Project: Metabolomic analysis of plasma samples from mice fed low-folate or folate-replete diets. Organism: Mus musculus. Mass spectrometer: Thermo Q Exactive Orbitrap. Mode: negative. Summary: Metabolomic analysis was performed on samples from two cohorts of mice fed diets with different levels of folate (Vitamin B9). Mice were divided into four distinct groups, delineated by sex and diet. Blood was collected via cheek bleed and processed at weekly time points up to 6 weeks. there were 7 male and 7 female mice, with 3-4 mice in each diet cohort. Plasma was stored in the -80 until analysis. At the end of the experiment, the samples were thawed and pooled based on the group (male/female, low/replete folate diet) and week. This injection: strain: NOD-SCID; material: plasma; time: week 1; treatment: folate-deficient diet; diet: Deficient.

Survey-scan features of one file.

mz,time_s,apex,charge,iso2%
226.761,504,5.5e4,-,-
304.709,504,4.2e4,-,-
369.030,504,3.9e4,-,-
369.122,504,3.7e4,-,-
191.057,504,3.7e4,-,-
125.900,506,3.8e5,-,-
303.059,506,3.5e5,-,-
97.004,506,1.8e5,-,-
220.767,506,1.8e5,-,-
325.041,506,1.3e5,-,-
807.384,506,1.1e5,-,-
739.933,506,9.4e4,-,-
352.657,506,8.4e4,-,-
103.004,506,8.1e4,-,-
333.996,506,6.5e4,-,-
346.081,506,5.9e4,-,-
333.070,506,5.8e4,-,-
265.750,506,5.6e4,-,-
307.708,506,4.3e4,-,-
310.706,506,4.3e4,-,-
270.928,506,3.9e4,-,-
186.115,506,3.3e4,-,-
316.982,507,4.0e5,1,8
270.946,507,2.8e5,-,-
246.948,507,2.2e5,-,-
322.083,507,2.0e5,-,-
75.009,507,1.9e5,-,-
221.801,507,1.8e5,-,-
368.126,507,1.6e5,-,-
127.898,507,1.5e5,-,-
238.008,507,1.5e5,-,-
337.064,507,1.4e5,-,-
324.099,507,1.3e5,-,-
315.057,507,1.1e5,-,-
887.721,507,8.7e4,2,-
179.019,507,8.5e4,-,-
350.657,507,7.2e4,-,-
157.012,507,6.7e4,-,-
308.996,507,4.1e4,-,-
354.656,507,3.8e4,-,-
278.057,508,3.9e5,-,-
248.946,508,2.3e5,-,-
142.918,508,2.0e5,-,-
260.731,508,1.8e5,-,-
334.992,508,1.8e5,1,-
888.023,508,1.6e5,-,-
293.049,508,1.1e5,-,-
807.019,508,1.0e5,-,-
182.811,508,1.0e5,-,-
260.998,508,9.8e4,-,-
257.734,508,9.7e4,-,-
315.985,508,9.1e4,-,-
258.945,508,6.7e4,-,-
306.708,508,6.7e4,-,-
308.708,508,6.5e4,-,-
260.943,508,5.5e4,-,-
313.024,508,3.8e4,-,-
349.659,508,3.7e4,-,-
268.930,508,3.5e4,-,-
213.784,509,4.0e5,-,-
215.782,509,2.8e5,-,-
272.944,509,2.8e5,-,-
211.787,509,1.9e5,-,-
258.733,509,1.6e5,-,-
140.920,509,1.4e5,-,-
259.732,509,1.3e5,-,-
262.729,509,1.1e5,-,-
262.996,509,1.1e5,-,-
394.959,509,6.5e4,-,-
236.938,509,6.4e4,-,-
217.780,509,6.0e4,-,-
304.681,509,5.0e4,-,-
740.099,509,4.9e4,-,-
740.016,509,4.2e4,-,-
302.683,509,3.7e4,-,-
216.781,510,4.0e5,-,-
195.811,510,3.7e5,-,-
344.147,510,2.5e5,1,-
332.860,510,2.4e5,-,-
212.786,510,2.3e5,-,-
218.779,510,2.0e5,-,-
214.996,510,1.5e5,-,-
192.989,510,1.5e5,-,-
216.955,510,7.5e4,-,-
220.776,510,7.0e4,-,-
216.993,510,5.7e4,-,-
256.736,510,5.3e4,-,-
306.679,510,4.1e4,-,-
224.980,510,3.6e4,-,-
264.727,510,3.4e4,-,-
349.005,510,3.3e4,-,-
330.862,511,2.4e5,-,-
199.805,511,2.2e5,-,-
173.829,511,1.8e5,-,-
238.961,511,1.4e5,-,-
887.923,511,9.8e4,-,-
246.099,511,8.1e4,-,-
214.957,511,7.7e4,-,-
288.993,511,7.0e4,-,-
888.323,511,7.0e4,-,-
426.089,511,5.8e4,-,-
194.997,511,5.6e4,-,-
428.087,511,4.8e4,-,-
201.803,511,4.8e4,-,-
305.709,511,4.3e4,-,-
243.099,511,3.8e4,-,-
346.163,513,3.4e5,1,-
239.115,513,3.2e5,1,-
217.049,513,2.1e5,-,-
182.825,513,1.5e5,-,-
236.963,513,1.4e5,-,-
142.999,513,1.2e5,-,-
193.014,513,1.0e5,-,-
292.005,513,7.4e4,-,-
253.884,513,6.6e4,-,-
255.882,513,6.2e4,-,-
570.170,513,6.0e4,-,-
363.023,513,4.6e4,-,-
204.031,513,4.2e4,-,-
135.895,513,4.1e4,-,-
290.991,513,3.7e4,-,-
221.183,513,3.6e4,-,-
114.031,514,1.7e5,-,-
72.241,514,1.5e5,-,-
732.067,514,1.2e5,1,43
694.093,514,1.1e5,1,106
232.083,514,1.1e5,-,-
149.046,514,9.5e4,-,-
730.070,514,9.4e4,-,-
180.827,514,8.9e4,-,-
376.867,514,8.6e4,-,-
152.872,514,8.1e4,-,-
219.046,514,8.0e4,-,-
806.927,514,7.4e4,-,-
154.869,514,7.1e4,-,-
262.757,514,7.0e4,-,-
301.105,514,6.9e4,-,-
374.869,514,6.7e4,-,-
208.986,514,6.3e4,-,-
356.859,514,5.8e4,-,-
333.860,514,5.6e4,-,-
72.352,514,4.8e4,-,-
305.055,514,4.2e4,-,-
72.240,514,4.2e4,-,-
421.149,514,3.4e4,-,-
648.147,515,2.1e5,1,-
173.009,515,1.6e5,-,-
268.902,515,1.5e5,-,-
686.120,515,1.0e5,1,66
290.007,515,7.6e4,-,-
184.823,515,7.4e4,-,-
887.618,515,5.1e4,-,-
247.041,515,5.0e4,-,-
358.857,515,5.0e4,-,-
264.758,515,4.8e4,-,-
72.462,515,4.5e4,-,-
260.759,515,3.9e4,-,-
311.126,515,3.8e4,-,-
276.932,516,2.1e5,-,-
211.932,516,1.3e5,-,-
140.873,516,1.2e5,-,-
262.094,516,1.1e5,-,-
285.046,516,7.7e4,-,-
270.899,516,7.4e4,-,-
363.972,516,6.4e4,-,-
417.181,516,6.3e4,-,-
266.804,516,5.2e4,-,-
124.041,516,3.7e4,-,-
138.876,517,3.2e5,-,-
209.935,517,3.0e5,-,-
136.878,517,2.8e5,-,-
336.899,517,2.7e5,1,-
329.923,517,1.4e5,-,-
257.925,517,1.0e5,-,-
152.884,517,8.3e4,-,-
335.903,517,7.2e4,-,-
994.687,517,6.2e4,-,-
270.798,517,5.8e4,-,-
275.936,517,5.3e4,-,-
269.014,517,4.8e4,-,-
329.153,517,4.4e4,-,-
215.812,517,3.6e4,-,-
396.866,517,3.4e4,-,-
311.913,518,1.5e5,-,-
842.307,518,1.3e5,1,-
234.922,518,1.2e5,-,-
990.688,518,7.9e4,-,-
172.073,518,7.5e4,-,-
218.811,518,6.5e4,-,-
420.647,518,6.0e4,-,-
995.131,518,5.9e4,-,-
238.022,518,5.8e4,-,-
145.062,518,4.6e4,-,-
234.931,518,3.9e4,-,-
146.083,518,3.9e4,-,-
294.994,518,3.8e4,-,-
217.808,518,3.3e4,-,-
198.955,520,2.9e5,-,-
198.089,520,2.8e5,-,-
287.912,520,1.8e5,-,-
